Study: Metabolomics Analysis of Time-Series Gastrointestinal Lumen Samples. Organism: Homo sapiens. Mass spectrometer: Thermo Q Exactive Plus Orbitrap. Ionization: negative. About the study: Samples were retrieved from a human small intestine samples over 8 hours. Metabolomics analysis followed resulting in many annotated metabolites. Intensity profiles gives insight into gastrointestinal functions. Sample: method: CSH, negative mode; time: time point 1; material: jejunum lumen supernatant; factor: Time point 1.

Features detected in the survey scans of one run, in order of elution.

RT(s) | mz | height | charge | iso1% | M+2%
609 | 214.080 | 9.4e5 | 1 | 14 | -
609 | 212.093 | 5.5e5 | - | - | -
610 | 234.975 | 8.5e5 | - | - | -
613 | 141.015 | 2.8e7 | - | - | -
615 | 212.129 | 1.6e6 | 1 | 10 | -
615 | 212.021 | 7.8e5 | - | - | -
615 | 127.000 | 4.6e6 | - | - | -
617 | 212.018 | 1.5e6 | - | - | -
619 | 139.005 | 5.3e5 | - | - | -
622 | 127.000 | 4.5e6 | - | - | -
622 | 141.015 | 2.7e7 | - | - | -
624 | 141.015 | 2.8e7 | - | - | -
625 | 212.015 | 1.3e6 | - | - | -
626 | 127.000 | 4.6e6 | - | - | -
629 | 217.002 | 3.5e6 | - | - | -
630 | 212.127 | 1.3e6 | - | - | -
631 | 127.000 | 4.5e6 | - | - | -
632 | 212.015 | 1.3e6 | - | - | -
634 | 212.020 | 1.2e6 | - | - | -
636 | 212.015 | 1.1e6 | 1 | 14 | -
636 | 212.133 | 9.7e5 | - | - | -
637 | 141.015 | 3.0e7 | - | - | -
637 | 212.131 | 1.6e6 | - | - | -
640 | 212.017 | 1.5e6 | - | - | -
640 | 212.127 | 9.1e5 | - | - | -
643 | 141.015 | 3.1e7 | - | - | -
643 | 212.019 | 1.6e6 | 1 | 10 | -
644 | 127.000 | 4.7e6 | - | - | -
649 | 212.128 | 1.2e6 | - | - | -
650 | 212.133 | 1.2e6 | - | - | -
651 | 141.015 | 3.2e7 | - | - | -
651 | 127.000 | 5.0e6 | - | - | -
653 | 141.015 | 3.2e7 | - | - | -
655 | 212.130 | 1.6e6 | - | - | -
658 | 127.000 | 4.5e6 | - | - | -
658 | 214.080 | 9.5e5 | - | - | -
661 | 141.015 | 3.3e7 | - | - | -
662 | 212.129 | 1.5e6 | - | - | -
666 | 212.019 | 1.4e6 | - | - | -
666 | 492.361 | 4.8e5 | - | - | -
